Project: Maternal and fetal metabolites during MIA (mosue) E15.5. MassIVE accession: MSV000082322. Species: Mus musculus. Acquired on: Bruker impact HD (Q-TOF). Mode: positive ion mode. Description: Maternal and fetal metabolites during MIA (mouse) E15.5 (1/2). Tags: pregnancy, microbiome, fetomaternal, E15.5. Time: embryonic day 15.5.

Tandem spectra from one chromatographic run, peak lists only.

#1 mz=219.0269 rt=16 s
219.0252 Th, 1.000
82.9447 Th, 0.219
217.1047 Th, 0.109
90.9772 Th, 0.100
140.0641 Th, 0.085
100.9146 Th, 0.076
91.9807 Th, 0.071
158.9655 Th, 0.069
80.9462 Th, 0.060
98.9205 Th, 0.042

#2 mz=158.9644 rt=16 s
90.9767 Th, 1.000
84.0834 Th, 0.111
83.0260 Th, 0.096
116.0734 Th, 0.081
98.9191 Th, 0.059
158.9661 Th, 0.052

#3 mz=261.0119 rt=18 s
80.9476 Th, 1.000
82.9451 Th, 0.156
203.0498 Th, 0.114
225.0376 Th, 0.065
200.9759 Th, 0.058
104.9887 Th, 0.035
158.9608 Th, 0.034
200.0370 Th, 0.032
98.9829 Th, 0.031
202.8647 Th, 0.030
259.1231 Th, 0.030

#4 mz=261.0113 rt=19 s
80.9476 Th, 1.000
127.0508 Th, 0.243
82.9437 Th, 0.180
198.9467 Th, 0.157
180.9448 Th, 0.145
216.1134 Th, 0.137
259.1136 Th, 0.129
87.0322 Th, 0.122
153.0890 Th, 0.114
160.9908 Th, 0.114
215.1435 Th, 0.114
203.0175 Th, 0.110
134.9995 Th, 0.102
142.9554 Th, 0.102

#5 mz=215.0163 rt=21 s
215.0157 Th, 1.000
193.0071 Th, 0.167
211.0102 Th, 0.135
146.9976 Th, 0.098
200.1015 Th, 0.068
122.0643 Th, 0.054
156.0374 Th, 0.053
197.0008 Th, 0.053
155.0457 Th, 0.047
183.0133 Th, 0.045
174.9951 Th, 0.043
142.0236 Th, 0.041
86.9576 Th, 0.038
128.9798 Th, 0.036

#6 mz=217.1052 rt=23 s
217.1052 Th, 1.000
193.0064 Th, 0.111
85.0274 Th, 0.075
84.9616 Th, 0.050
174.9843 Th, 0.049
115.0367 Th, 0.027
188.0236 Th, 0.027
164.9613 Th, 0.025
183.0137 Th, 0.024
127.0335 Th, 0.022
201.0238 Th, 0.022
137.0089 Th, 0.021
181.1235 Th, 0.020
125.9862 Th, 0.019

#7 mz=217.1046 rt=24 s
217.1066 Th, 1.000
193.0053 Th, 0.135
165.0041 Th, 0.099
174.9919 Th, 0.080
85.0267 Th, 0.076
183.0188 Th, 0.064
182.8222 Th, 0.055
188.0260 Th, 0.053
213.0172 Th, 0.052
146.9968 Th, 0.047
211.0136 Th, 0.042
173.0222 Th, 0.039
147.9996 Th, 0.033
173.8958 Th, 0.033

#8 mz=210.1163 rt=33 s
132.1026 Th, 1.000
86.0955 Th, 0.134
133.1082 Th, 0.130

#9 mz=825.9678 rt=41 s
825.9708 Th, 1.000
693.9416 Th, 0.171
739.7721 Th, 0.139
726.7714 Th, 0.130
657.9383 Th, 0.097
129.0491 Th, 0.094
200.9503 Th, 0.089
247.9401 Th, 0.089
348.1712 Th, 0.089
469.9237 Th, 0.089
449.9116 Th, 0.083
684.8762 Th, 0.071
731.7687 Th, 0.071
246.9241 Th, 0.068

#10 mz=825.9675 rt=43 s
825.9678 Th, 1.000
335.9015 Th, 0.126
417.8883 Th, 0.089
469.9337 Th, 0.087
246.9252 Th, 0.084
805.9131 Th, 0.081
690.3329 Th, 0.071
807.7319 Th, 0.068
676.8425 Th, 0.063
616.8391 Th, 0.060
693.9430 Th, 0.060
266.9280 Th, 0.058
427.9597 Th, 0.055
524.9662 Th, 0.055

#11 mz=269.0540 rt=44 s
137.0449 Th, 1.000
177.0097 Th, 0.396
195.0169 Th, 0.352
223.0493 Th, 0.157
136.0672 Th, 0.154
167.0206 Th, 0.143
197.0187 Th, 0.130
209.0365 Th, 0.113
196.2123 Th, 0.109
257.0962 Th, 0.109
137.0206 Th, 0.099
259.9204 Th, 0.099
267.1215 Th, 0.099
91.0507 Th, 0.096

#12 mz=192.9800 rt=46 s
164.9842 Th, 1.000
192.9781 Th, 0.754
146.9782 Th, 0.119
137.0163 Th, 0.112
133.0771 Th, 0.101
151.9804 Th, 0.101
174.0033 Th, 0.097
89.0579 Th, 0.087
135.0437 Th, 0.087
170.9530 Th, 0.087
191.0664 Th, 0.079
118.9423 Th, 0.072
148.9845 Th, 0.072
150.0487 Th, 0.069

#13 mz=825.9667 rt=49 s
825.9700 Th, 1.000
115.0403 Th, 0.153
822.0174 Th, 0.150
534.3719 Th, 0.096
337.8950 Th, 0.093
693.9498 Th, 0.093
546.8287 Th, 0.082
673.6578 Th, 0.082
660.7529 Th, 0.074
661.4047 Th, 0.074
478.8748 Th, 0.071
469.9305 Th, 0.068
712.8990 Th, 0.068
185.9438 Th, 0.066

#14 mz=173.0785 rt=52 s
173.0782 Th, 1.000
143.9982 Th, 0.109
84.9619 Th, 0.104
150.0120 Th, 0.073
162.0078 Th, 0.059
130.9932 Th, 0.047
167.0209 Th, 0.040
102.9684 Th, 0.033
143.9802 Th, 0.030
113.9387 Th, 0.022
127.1138 Th, 0.022
125.9865 Th, 0.013

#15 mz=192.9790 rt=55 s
164.9855 Th, 1.000
192.9767 Th, 0.259
182.9711 Th, 0.136
116.9915 Th, 0.116
165.9817 Th, 0.116
146.9751 Th, 0.113
89.0586 Th, 0.106
116.9622 Th, 0.103
147.0784 Th, 0.103
134.9711 Th, 0.096
135.0396 Th, 0.086
78.0309 Th, 0.083
115.9573 Th, 0.083
156.0592 Th, 0.083

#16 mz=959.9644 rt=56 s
959.9775 Th, 1.000
957.9746 Th, 0.132
408.1043 Th, 0.096
526.7548 Th, 0.093
292.9149 Th, 0.089
467.9305 Th, 0.083
592.7601 Th, 0.073
236.9695 Th, 0.066
623.0204 Th, 0.063
906.5122 Th, 0.063
115.0369 Th, 0.060
578.6576 Th, 0.056
418.9555 Th, 0.053
879.3366 Th, 0.053

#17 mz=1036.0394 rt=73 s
943.9899 Th, 1.000
115.0378 Th, 0.528
526.5019 Th, 0.388
922.0070 Th, 0.250
944.9973 Th, 0.241
527.5079 Th, 0.092
527.0070 Th, 0.090
943.8812 Th, 0.090
572.5298 Th, 0.088
922.9988 Th, 0.084
526.3843 Th, 0.080
762.6227 Th, 0.067
522.4361 Th, 0.057
573.0280 Th, 0.052

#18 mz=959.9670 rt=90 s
959.9590 Th, 1.000
957.9968 Th, 0.379
734.3882 Th, 0.084
334.9276 Th, 0.074
757.7261 Th, 0.074
798.7189 Th, 0.074
766.2990 Th, 0.058
825.9841 Th, 0.055
284.0436 Th, 0.053
873.0513 Th, 0.050
436.1965 Th, 0.047
574.3698 Th, 0.047
779.6761 Th, 0.047
818.8921 Th, 0.047

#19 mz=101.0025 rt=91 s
101.0025 Th, 1.000
88.0236 Th, 0.111
79.0159 Th, 0.091
97.0271 Th, 0.087

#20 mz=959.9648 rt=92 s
959.9651 Th, 1.000
957.9872 Th, 0.296
922.0062 Th, 0.102
837.5361 Th, 0.097
446.9776 Th, 0.077
795.2365 Th, 0.077
382.4407 Th, 0.075
804.0346 Th, 0.073
115.0352 Th, 0.066
601.9324 Th, 0.066
741.9349 Th, 0.066
784.0805 Th, 0.066
581.8945 Th, 0.060
714.9683 Th, 0.060

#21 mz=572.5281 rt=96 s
526.5087 Th, 1.000
535.5049 Th, 0.263
395.9824 Th, 0.200
527.0391 Th, 0.182
527.0132 Th, 0.165
462.0047 Th, 0.158
526.4470 Th, 0.144
131.0082 Th, 0.137
306.2317 Th, 0.137
506.4266 Th, 0.116
475.2052 Th, 0.112
433.9478 Th, 0.109
385.8746 Th, 0.105
569.9225 Th, 0.105

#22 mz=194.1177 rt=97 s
194.1183 Th, 1.000
135.0410 Th, 0.118
164.9860 Th, 0.117
89.0570 Th, 0.082
133.0846 Th, 0.052
98.9772 Th, 0.042
107.0486 Th, 0.037
107.0698 Th, 0.036
87.0450 Th, 0.035
179.0315 Th, 0.032
170.9739 Th, 0.031
144.9585 Th, 0.030
163.9749 Th, 0.029
171.0108 Th, 0.029

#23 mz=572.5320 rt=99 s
526.5088 Th, 1.000
527.5081 Th, 0.284
167.0304 Th, 0.179
149.0133 Th, 0.161
188.0081 Th, 0.114
299.8303 Th, 0.099
490.1711 Th, 0.099
432.9787 Th, 0.096
237.0956 Th, 0.089
307.1555 Th, 0.089
469.0389 Th, 0.089
153.9797 Th, 0.083
540.5207 Th, 0.080
115.0370 Th, 0.074

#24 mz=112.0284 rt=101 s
112.0276 Th, 1.000
93.0217 Th, 0.239
88.0249 Th, 0.188
79.0211 Th, 0.161
106.0328 Th, 0.085
101.0329 Th, 0.075
100.0323 Th, 0.065
89.0056 Th, 0.060
107.0122 Th, 0.058
106.0044 Th, 0.050

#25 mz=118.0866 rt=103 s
118.0848 Th, 1.000
107.0243 Th, 0.090

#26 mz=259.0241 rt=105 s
223.0493 Th, 1.000
259.0267 Th, 0.436
184.9883 Th, 0.250
167.0195 Th, 0.195
86.0940 Th, 0.132
116.0875 Th, 0.132
228.9773 Th, 0.127
100.0740 Th, 0.118
149.0142 Th, 0.114
190.0116 Th, 0.114
138.0914 Th, 0.109
223.1250 Th, 0.109
224.0608 Th, 0.109
220.0475 Th, 0.091

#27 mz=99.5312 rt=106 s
87.0037 Th, 1.000
96.0050 Th, 0.473
88.0264 Th, 0.357
95.0113 Th, 0.357
97.0317 Th, 0.330
96.0444 Th, 0.303
79.0194 Th, 0.214
90.9487 Th, 0.196

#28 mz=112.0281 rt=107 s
112.0271 Th, 1.000
93.0231 Th, 0.190
106.0347 Th, 0.123
94.0142 Th, 0.106
84.0148 Th, 0.090
88.0218 Th, 0.090
97.0257 Th, 0.090
109.0292 Th, 0.090
96.0090 Th, 0.070
106.0131 Th, 0.064
90.9455 Th, 0.062

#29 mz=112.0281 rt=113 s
112.0291 Th, 1.000
93.0199 Th, 0.700
79.0179 Th, 0.227
88.0228 Th, 0.195
90.0129 Th, 0.192
99.0168 Th, 0.117
101.0307 Th, 0.102
93.1008 Th, 0.085
98.0164 Th, 0.085
100.0344 Th, 0.079
108.9457 Th, 0.061
94.8677 Th, 0.050
100.9394 Th, 0.044
97.0268 Th, 0.032

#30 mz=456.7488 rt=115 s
456.7492 Th, 1.000
298.1766 Th, 0.083
185.0932 Th, 0.073
157.0932 Th, 0.062
181.0980 Th, 0.051
364.7080 Th, 0.051
365.2040 Th, 0.048
86.0959 Th, 0.047
158.0991 Th, 0.036
308.1634 Th, 0.027
187.0711 Th, 0.026
417.2080 Th, 0.026
175.1171 Th, 0.024
401.1889 Th, 0.024

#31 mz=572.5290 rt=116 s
526.5038 Th, 1.000
527.0098 Th, 0.541
131.0018 Th, 0.290
149.0117 Th, 0.223
525.5468 Th, 0.163
498.4970 Th, 0.156
223.0485 Th, 0.152
399.0367 Th, 0.152
542.5206 Th, 0.120
502.1672 Th, 0.113
526.7039 Th, 0.113
535.5136 Th, 0.113
390.4368 Th, 0.110
570.9476 Th, 0.106

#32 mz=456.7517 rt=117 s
456.7459 Th, 1.000
185.0912 Th, 0.211
417.2173 Th, 0.194
298.1707 Th, 0.150
86.0817 Th, 0.116
373.3926 Th, 0.105
86.0969 Th, 0.102
448.7393 Th, 0.099
302.1702 Th, 0.088
232.1076 Th, 0.085
252.0701 Th, 0.085
287.1353 Th, 0.085
343.9475 Th, 0.085
410.1376 Th, 0.082

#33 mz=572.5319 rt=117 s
526.5051 Th, 1.000
527.0020 Th, 0.275
131.0037 Th, 0.176
527.5035 Th, 0.176
271.8003 Th, 0.152
167.0274 Th, 0.134
282.0940 Th, 0.131
507.4998 Th, 0.122
375.8486 Th, 0.119
469.1281 Th, 0.119
528.5051 Th, 0.119
184.9932 Th, 0.104
540.4990 Th, 0.104
570.8042 Th, 0.104

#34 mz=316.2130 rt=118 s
316.2133 Th, 1.000
216.1268 Th, 0.389
149.0619 Th, 0.217
159.0659 Th, 0.188
223.0540 Th, 0.077
102.0876 Th, 0.072
218.1333 Th, 0.068
309.1709 Th, 0.064
260.1516 Th, 0.063
292.2743 Th, 0.063
81.0683 Th, 0.057
217.1309 Th, 0.057
158.9475 Th, 0.055
237.0103 Th, 0.055

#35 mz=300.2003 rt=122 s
300.1981 Th, 1.000
193.1405 Th, 0.483
250.1592 Th, 0.187
202.1082 Th, 0.143
245.1503 Th, 0.111
272.1404 Th, 0.078
123.1220 Th, 0.070
186.9955 Th, 0.065
211.0715 Th, 0.061
234.1781 Th, 0.059
133.0448 Th, 0.057
251.1550 Th, 0.057
255.0574 Th, 0.057
248.9256 Th, 0.056

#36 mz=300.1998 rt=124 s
300.1970 Th, 1.000
193.1379 Th, 0.390
123.1192 Th, 0.086
102.0918 Th, 0.079
206.1508 Th, 0.063
216.1183 Th, 0.052
81.0687 Th, 0.042
286.9733 Th, 0.042
283.2659 Th, 0.040
173.1216 Th, 0.036
124.1158 Th, 0.034
160.0978 Th, 0.034
180.0129 Th, 0.034
234.1794 Th, 0.032

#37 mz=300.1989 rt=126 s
300.2028 Th, 1.000
193.1388 Th, 0.959
143.0921 Th, 0.236
124.1209 Th, 0.215
123.1187 Th, 0.207
217.1271 Th, 0.146
270.1053 Th, 0.146
174.0797 Th, 0.142
229.0573 Th, 0.138
160.0410 Th, 0.130
202.1028 Th, 0.126
196.1742 Th, 0.122
205.0851 Th, 0.118
151.9492 Th, 0.114

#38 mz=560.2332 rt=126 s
560.2341 Th, 1.000
189.0886 Th, 0.093
368.1398 Th, 0.081
535.1995 Th, 0.073
510.0049 Th, 0.066
357.0775 Th, 0.064
493.5600 Th, 0.064
473.7465 Th, 0.062
118.0891 Th, 0.060
333.0654 Th, 0.060
487.8782 Th, 0.059
145.0607 Th, 0.057
401.1716 Th, 0.057
136.0788 Th, 0.055

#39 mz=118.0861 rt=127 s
118.0855 Th, 1.000
87.0096 Th, 0.074

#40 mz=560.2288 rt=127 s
560.2299 Th, 1.000
509.9903 Th, 0.215
129.1051 Th, 0.181
342.1060 Th, 0.167
152.0673 Th, 0.163
239.0639 Th, 0.156
385.9270 Th, 0.156
545.6343 Th, 0.146
199.0689 Th, 0.139
129.0689 Th, 0.135
217.0841 Th, 0.135
464.0279 Th, 0.135
541.9022 Th, 0.135
498.6638 Th, 0.132

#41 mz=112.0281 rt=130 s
112.0278 Th, 1.000
93.0222 Th, 0.304
97.0273 Th, 0.208
99.0166 Th, 0.165
88.0212 Th, 0.160
97.0134 Th, 0.128
88.0050 Th, 0.088
91.0081 Th, 0.085
106.0144 Th, 0.080
79.0197 Th, 0.069

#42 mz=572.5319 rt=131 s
526.5085 Th, 1.000
569.3170 Th, 0.710
570.3215 Th, 0.196
526.9994 Th, 0.105
386.4739 Th, 0.098
131.0015 Th, 0.091
356.3992 Th, 0.081
249.9304 Th, 0.079
388.9587 Th, 0.077
569.2670 Th, 0.077
279.8964 Th, 0.074
263.9380 Th, 0.072
478.0371 Th, 0.072
498.0040 Th, 0.072

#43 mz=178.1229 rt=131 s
178.1243 Th, 1.000
149.0165 Th, 0.289
137.0180 Th, 0.134
119.0435 Th, 0.122
98.9767 Th, 0.118
130.9967 Th, 0.114
155.0213 Th, 0.114
166.9873 Th, 0.114
100.9960 Th, 0.098
155.9741 Th, 0.098
163.0371 Th, 0.085
84.9594 Th, 0.081

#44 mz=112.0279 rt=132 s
112.0283 Th, 1.000
88.0247 Th, 0.643
99.0191 Th, 0.567
97.0284 Th, 0.319
101.0323 Th, 0.200
88.0056 Th, 0.195
93.0209 Th, 0.195
100.0361 Th, 0.157
84.9576 Th, 0.146

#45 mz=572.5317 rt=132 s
526.5057 Th, 1.000
569.3134 Th, 0.519
527.0076 Th, 0.218
570.3232 Th, 0.114
535.5189 Th, 0.108
570.3010 Th, 0.106
130.9994 Th, 0.098
167.0234 Th, 0.077
160.0052 Th, 0.073
511.1227 Th, 0.073
477.7260 Th, 0.071
100.9924 Th, 0.069
317.0714 Th, 0.069
408.1594 Th, 0.067

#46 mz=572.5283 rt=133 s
526.5060 Th, 1.000
569.3281 Th, 0.154
167.0220 Th, 0.139
527.5033 Th, 0.104
348.9142 Th, 0.092
460.2963 Th, 0.087
570.3127 Th, 0.081
301.1428 Th, 0.079
565.9618 Th, 0.077
209.9296 Th, 0.073
381.9360 Th, 0.070
412.4435 Th, 0.070
422.2214 Th, 0.070
375.9936 Th, 0.068

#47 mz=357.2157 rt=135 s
357.2130 Th, 1.000
250.1576 Th, 0.662
355.2502 Th, 0.429
143.0945 Th, 0.236
202.1070 Th, 0.228
216.1255 Th, 0.224
250.1178 Th, 0.165
176.0937 Th, 0.150
263.1627 Th, 0.146
211.9751 Th, 0.138
221.0099 Th, 0.138
338.1917 Th, 0.130
140.1412 Th, 0.106
182.9526 Th, 0.106

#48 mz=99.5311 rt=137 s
96.0089 Th, 1.000
87.0038 Th, 0.559
88.0256 Th, 0.253

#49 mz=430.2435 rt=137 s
430.2458 Th, 1.000
216.1220 Th, 0.624
123.1155 Th, 0.171
159.0667 Th, 0.112
124.1199 Th, 0.085
217.1269 Th, 0.063
403.0635 Th, 0.052
207.0368 Th, 0.049
393.8765 Th, 0.047
223.0228 Th, 0.044
370.9749 Th, 0.044
408.6843 Th, 0.041
159.0465 Th, 0.040
317.9474 Th, 0.040

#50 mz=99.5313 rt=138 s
96.0097 Th, 1.000
87.0046 Th, 0.479
88.0275 Th, 0.440
97.0353 Th, 0.150
78.0008 Th, 0.145
97.0232 Th, 0.137
98.0190 Th, 0.077
79.0177 Th, 0.047

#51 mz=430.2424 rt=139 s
430.2459 Th, 1.000
216.1235 Th, 0.446
176.0953 Th, 0.248
363.2516 Th, 0.233
365.0803 Th, 0.153
285.1837 Th, 0.144
201.0334 Th, 0.134
215.0908 Th, 0.134
217.1282 Th, 0.134
202.1058 Th, 0.129
428.7311 Th, 0.129
83.0598 Th, 0.124
165.0346 Th, 0.119
218.1092 Th, 0.114

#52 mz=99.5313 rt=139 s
96.0089 Th, 1.000
87.0050 Th, 0.669
97.0281 Th, 0.655
97.0096 Th, 0.534
88.0235 Th, 0.209
77.9925 Th, 0.196

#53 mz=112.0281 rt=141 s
112.0287 Th, 1.000
99.0204 Th, 0.241
93.0189 Th, 0.229
88.0234 Th, 0.205
79.0156 Th, 0.144
97.0122 Th, 0.110
98.0254 Th, 0.079
91.0135 Th, 0.063
106.0320 Th, 0.063
90.0149 Th, 0.059
84.0162 Th, 0.058
110.0357 Th, 0.056
100.0279 Th, 0.052
96.9454 Th, 0.050

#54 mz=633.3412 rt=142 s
633.3414 Th, 1.000
622.3522 Th, 0.218
630.8269 Th, 0.173
631.3401 Th, 0.165
133.0844 Th, 0.138
89.0592 Th, 0.132
630.3395 Th, 0.090
177.1150 Th, 0.069
189.0401 Th, 0.061
400.1808 Th, 0.042
303.1658 Th, 0.040
191.0439 Th, 0.039
252.1272 Th, 0.037
415.9941 Th, 0.037

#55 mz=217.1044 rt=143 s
217.1046 Th, 1.000
200.2052 Th, 0.030
215.0896 Th, 0.016
167.0237 Th, 0.016
137.0223 Th, 0.015
195.0182 Th, 0.014
141.0837 Th, 0.013
174.9594 Th, 0.013
195.9805 Th, 0.013
196.1045 Th, 0.012
158.1157 Th, 0.011
171.9994 Th, 0.011
181.1236 Th, 0.010
198.9936 Th, 0.009

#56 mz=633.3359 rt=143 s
633.3373 Th, 1.000
89.0601 Th, 0.350
622.3569 Th, 0.175
630.3088 Th, 0.143
177.1089 Th, 0.138
631.3387 Th, 0.127
393.2098 Th, 0.119
630.8400 Th, 0.104
526.5235 Th, 0.102
349.1888 Th, 0.086
200.0918 Th, 0.082
133.0853 Th, 0.076
428.8533 Th, 0.073
435.7238 Th, 0.069

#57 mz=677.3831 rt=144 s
674.8654 Th, 1.000
674.3574 Th, 0.980
666.3773 Th, 0.786
89.0587 Th, 0.706
675.3920 Th, 0.627
133.0781 Th, 0.333
177.1110 Th, 0.318
463.2596 Th, 0.274
652.3494 Th, 0.244
454.1538 Th, 0.239
666.9031 Th, 0.239
201.0888 Th, 0.224
666.8768 Th, 0.224
365.1501 Th, 0.214

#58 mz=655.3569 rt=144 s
655.3589 Th, 1.000
133.0841 Th, 0.262
644.8657 Th, 0.148
652.8689 Th, 0.140
644.3621 Th, 0.132
652.3450 Th, 0.122
177.1120 Th, 0.116
653.3430 Th, 0.116
653.3888 Th, 0.110
89.0585 Th, 0.100
277.0915 Th, 0.086
651.3494 Th, 0.080
532.7723 Th, 0.078
327.2026 Th, 0.074

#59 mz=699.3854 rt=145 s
699.3831 Th, 1.000
696.8962 Th, 0.271
697.4102 Th, 0.211
688.8899 Th, 0.156
696.3713 Th, 0.111
688.3883 Th, 0.110
89.0554 Th, 0.096
697.8844 Th, 0.092
177.1113 Th, 0.082
689.3881 Th, 0.079
133.0885 Th, 0.067
87.0455 Th, 0.066
393.2049 Th, 0.051
547.2731 Th, 0.045

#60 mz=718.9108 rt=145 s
718.9022 Th, 1.000
710.4026 Th, 0.621
89.0615 Th, 0.319
133.0860 Th, 0.271
716.4451 Th, 0.222
481.2620 Th, 0.166
708.4316 Th, 0.158
717.3925 Th, 0.141
207.0612 Th, 0.125
711.4076 Th, 0.125
447.2653 Th, 0.105
525.2850 Th, 0.102
636.0278 Th, 0.100
172.0721 Th, 0.097

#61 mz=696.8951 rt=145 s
133.0873 Th, 1.000
89.0600 Th, 0.759
177.1105 Th, 0.719
688.3840 Th, 0.286
677.9004 Th, 0.272
95.0488 Th, 0.268
327.2114 Th, 0.228
87.0257 Th, 0.214
393.2213 Th, 0.196
688.8862 Th, 0.192
279.0920 Th, 0.187
694.4291 Th, 0.183
376.2152 Th, 0.170
536.8281 Th, 0.170

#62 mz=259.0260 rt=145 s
223.0509 Th, 1.000
149.0095 Th, 0.488
130.9997 Th, 0.369
166.9781 Th, 0.281
202.9985 Th, 0.276
97.1081 Th, 0.261
259.0234 Th, 0.251
201.1103 Th, 0.163
159.0123 Th, 0.148
163.0251 Th, 0.148
234.9902 Th, 0.148
194.9417 Th, 0.133
192.0091 Th, 0.128
226.0539 Th, 0.123

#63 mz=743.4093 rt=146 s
743.4066 Th, 1.000
740.9214 Th, 0.234
741.4283 Th, 0.205
89.0597 Th, 0.170
740.4020 Th, 0.138
133.0843 Th, 0.111
732.9121 Th, 0.106
732.4089 Th, 0.102
177.1155 Th, 0.078
239.1440 Th, 0.062
87.0472 Th, 0.052
437.2384 Th, 0.047
481.2631 Th, 0.046
175.0977 Th, 0.041

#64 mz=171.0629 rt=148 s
171.0630 Th, 1.000
111.0811 Th, 0.076
148.0195 Th, 0.068
160.0550 Th, 0.043
150.0163 Th, 0.040
132.0015 Th, 0.033
133.0169 Th, 0.032
167.0133 Th, 0.030
147.9515 Th, 0.025
93.0613 Th, 0.019

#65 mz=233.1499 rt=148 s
233.1518 Th, 1.000
130.0852 Th, 0.208
163.0257 Th, 0.127
178.9847 Th, 0.091
194.1105 Th, 0.089
162.9668 Th, 0.080
176.9673 Th, 0.075
217.1210 Th, 0.075
131.0898 Th, 0.072
190.0918 Th, 0.066
212.1055 Th, 0.064
156.1020 Th, 0.061
138.0867 Th, 0.058
203.0087 Th, 0.055

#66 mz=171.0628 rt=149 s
171.0637 Th, 1.000
130.0090 Th, 0.108
94.0753 Th, 0.105
148.0262 Th, 0.085
130.0575 Th, 0.068
150.0157 Th, 0.068
160.9763 Th, 0.068
131.9314 Th, 0.048
83.0835 Th, 0.037

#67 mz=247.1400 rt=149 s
247.1395 Th, 1.000
124.0873 Th, 0.125
128.0670 Th, 0.107
188.0897 Th, 0.089
237.0656 Th, 0.086
122.0593 Th, 0.083
185.0058 Th, 0.073
143.0858 Th, 0.070
146.0482 Th, 0.070
101.9893 Th, 0.065
142.9388 Th, 0.062
182.9688 Th, 0.062
210.0256 Th, 0.060
167.0149 Th, 0.057

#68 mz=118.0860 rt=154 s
118.0870 Th, 1.000
113.9618 Th, 0.049

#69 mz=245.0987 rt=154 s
245.1009 Th, 1.000
205.1281 Th, 0.224
227.0226 Th, 0.203
227.1300 Th, 0.190
234.0913 Th, 0.135
181.8935 Th, 0.114
184.0364 Th, 0.114
167.0220 Th, 0.105
182.9790 Th, 0.101
220.9796 Th, 0.101
171.9115 Th, 0.097
169.0514 Th, 0.093
189.1226 Th, 0.089
223.0490 Th, 0.089

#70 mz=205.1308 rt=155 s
205.1330 Th, 1.000
178.1239 Th, 0.189
105.9367 Th, 0.126
123.1162 Th, 0.118
127.0115 Th, 0.114
154.0644 Th, 0.114
165.0871 Th, 0.110
198.9913 Th, 0.102
198.1414 Th, 0.098
193.0190 Th, 0.091
198.9691 Th, 0.091
189.0892 Th, 0.083
190.0873 Th, 0.083
202.0789 Th, 0.083

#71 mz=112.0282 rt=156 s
112.0280 Th, 1.000
93.0218 Th, 0.672
88.0248 Th, 0.385
84.0143 Th, 0.310
97.0291 Th, 0.184
99.0218 Th, 0.167
109.0187 Th, 0.167
106.0161 Th, 0.161
103.0240 Th, 0.144
88.9522 Th, 0.063
98.0061 Th, 0.063

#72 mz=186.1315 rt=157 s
163.1161 Th, 1.000
186.1324 Th, 0.505
181.1261 Th, 0.398
164.1220 Th, 0.281
149.0060 Th, 0.155
145.1027 Th, 0.144
163.0816 Th, 0.118
115.9441 Th, 0.114
127.0887 Th, 0.103
183.1317 Th, 0.103
85.1019 Th, 0.085
146.1066 Th, 0.074
86.8796 Th, 0.070
122.9111 Th, 0.066

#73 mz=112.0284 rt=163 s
112.0272 Th, 1.000
90.0147 Th, 0.250
84.0368 Th, 0.155
88.0224 Th, 0.150
93.0227 Th, 0.150
88.0044 Th, 0.141
100.0252 Th, 0.141
97.0257 Th, 0.132

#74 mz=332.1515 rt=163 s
332.1509 Th, 1.000
160.0024 Th, 0.363
184.0603 Th, 0.209
227.2039 Th, 0.125
220.0244 Th, 0.122
156.0663 Th, 0.098
230.0479 Th, 0.095
193.0649 Th, 0.081
149.0683 Th, 0.079
268.9808 Th, 0.076
291.1845 Th, 0.076
217.1596 Th, 0.070
221.0347 Th, 0.070
308.2111 Th, 0.068

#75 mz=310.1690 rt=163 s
310.1682 Th, 1.000
138.0208 Th, 0.546
198.0431 Th, 0.481
199.0451 Th, 0.107
252.0780 Th, 0.075
202.1089 Th, 0.068
120.0130 Th, 0.061
200.0367 Th, 0.060
180.0335 Th, 0.039
293.2054 Th, 0.038
139.0325 Th, 0.036
264.0672 Th, 0.034
293.0343 Th, 0.032
306.7037 Th, 0.032

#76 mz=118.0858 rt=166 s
118.0882 Th, 1.000
107.0238 Th, 0.120
97.0088 Th, 0.092
86.9708 Th, 0.079
106.0232 Th, 0.076

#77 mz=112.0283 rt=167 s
112.0279 Th, 1.000
93.0192 Th, 0.376
97.0282 Th, 0.225
88.0222 Th, 0.156
100.0150 Th, 0.124
86.9996 Th, 0.119
99.0168 Th, 0.069

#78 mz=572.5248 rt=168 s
526.5015 Th, 1.000
526.9971 Th, 0.183
131.0008 Th, 0.146
149.0144 Th, 0.143
270.9358 Th, 0.101
148.9523 Th, 0.085
277.9190 Th, 0.083
427.4520 Th, 0.083
446.2191 Th, 0.083
535.5214 Th, 0.083
226.0508 Th, 0.080
336.9883 Th, 0.078
276.8900 Th, 0.070
147.1130 Th, 0.068

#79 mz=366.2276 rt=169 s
366.2298 Th, 1.000
208.0974 Th, 0.426
194.0816 Th, 0.311
254.0993 Th, 0.244
209.1005 Th, 0.215
193.1403 Th, 0.176
208.1227 Th, 0.144
165.0504 Th, 0.122
161.0606 Th, 0.119
350.2343 Th, 0.119
283.9767 Th, 0.112
249.0095 Th, 0.106
245.0631 Th, 0.093
346.6677 Th, 0.093

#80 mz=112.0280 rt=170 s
112.0291 Th, 1.000
88.0228 Th, 0.253
109.0349 Th, 0.242
93.0209 Th, 0.196
84.0163 Th, 0.177
97.0108 Th, 0.153
97.0289 Th, 0.094
100.0132 Th, 0.081
88.0030 Th, 0.078

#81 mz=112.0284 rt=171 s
93.0199 Th, 1.000
112.0268 Th, 0.821
88.0225 Th, 0.462
107.0144 Th, 0.407
84.0164 Th, 0.365
109.0400 Th, 0.290
97.0238 Th, 0.241
99.0210 Th, 0.221
95.1318 Th, 0.179
100.0300 Th, 0.166
89.0172 Th, 0.145
107.1220 Th, 0.138

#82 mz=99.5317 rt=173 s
87.0065 Th, 1.000
96.0101 Th, 0.258

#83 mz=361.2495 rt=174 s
160.0745 Th, 1.000
361.2466 Th, 0.512
148.0783 Th, 0.175
255.9763 Th, 0.120
296.9691 Th, 0.120
88.8727 Th, 0.100
132.0787 Th, 0.100
190.0381 Th, 0.100
283.2816 Th, 0.100
161.1319 Th, 0.096
194.9394 Th, 0.096
102.0506 Th, 0.089
342.2437 Th, 0.089
245.0849 Th, 0.086

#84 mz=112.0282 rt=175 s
112.0293 Th, 1.000
93.0178 Th, 0.363
99.0205 Th, 0.345
97.0243 Th, 0.267
88.0226 Th, 0.263
97.0091 Th, 0.238
84.0140 Th, 0.221
98.0252 Th, 0.192
90.0170 Th, 0.146
107.0229 Th, 0.096
110.0164 Th, 0.075

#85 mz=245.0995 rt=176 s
245.1018 Th, 1.000
125.0612 Th, 0.153
224.1269 Th, 0.148
198.0163 Th, 0.135
227.0164 Th, 0.131
236.9828 Th, 0.131
149.0128 Th, 0.127
173.0933 Th, 0.127
136.9320 Th, 0.105
184.9755 Th, 0.105
186.9250 Th, 0.105
197.1323 Th, 0.105
168.9210 Th, 0.100
184.9546 Th, 0.100

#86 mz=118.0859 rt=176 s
118.0839 Th, 1.000
96.5136 Th, 0.090
78.9426 Th, 0.073

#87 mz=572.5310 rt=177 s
526.5043 Th, 1.000
527.0169 Th, 0.340
149.0129 Th, 0.151
532.5384 Th, 0.139
131.0003 Th, 0.130
512.4899 Th, 0.118
368.2747 Th, 0.115
542.5082 Th, 0.104
464.0256 Th, 0.089
439.7421 Th, 0.086
272.1198 Th, 0.080
371.0847 Th, 0.080
526.0347 Th, 0.080
382.0201 Th, 0.074

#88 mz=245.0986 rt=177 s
245.0993 Th, 1.000
173.1037 Th, 0.197
214.7517 Th, 0.168
232.8975 Th, 0.163
130.9951 Th, 0.159
162.0101 Th, 0.154
184.9874 Th, 0.149
209.1869 Th, 0.135
170.8994 Th, 0.130
205.1368 Th, 0.130
188.9597 Th, 0.115
220.9995 Th, 0.115
186.9281 Th, 0.111
211.0209 Th, 0.106

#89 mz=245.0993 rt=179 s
245.0999 Th, 1.000
131.0024 Th, 0.113
179.1848 Th, 0.099
166.0183 Th, 0.093
186.9862 Th, 0.093
199.0033 Th, 0.081
209.0109 Th, 0.075
85.0631 Th, 0.072
198.1069 Th, 0.072
204.9945 Th, 0.070
184.9928 Th, 0.058
81.0692 Th, 0.052
241.0377 Th, 0.046
227.0226 Th, 0.041

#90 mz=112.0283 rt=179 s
112.0276 Th, 1.000
88.0223 Th, 0.465
93.0186 Th, 0.291
97.0279 Th, 0.218
106.0274 Th, 0.152
109.0172 Th, 0.092
90.0165 Th, 0.081
88.0083 Th, 0.071
79.0182 Th, 0.066
99.0167 Th, 0.060
110.0150 Th, 0.055
98.0199 Th, 0.050

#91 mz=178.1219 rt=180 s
178.1243 Th, 1.000
167.0274 Th, 0.358
119.0501 Th, 0.233
164.9892 Th, 0.108
138.1020 Th, 0.098
101.0015 Th, 0.095
83.0193 Th, 0.081
136.0596 Th, 0.081
150.0163 Th, 0.071
155.0254 Th, 0.071
170.9860 Th, 0.068
168.0193 Th, 0.064
166.9826 Th, 0.057
127.1079 Th, 0.051
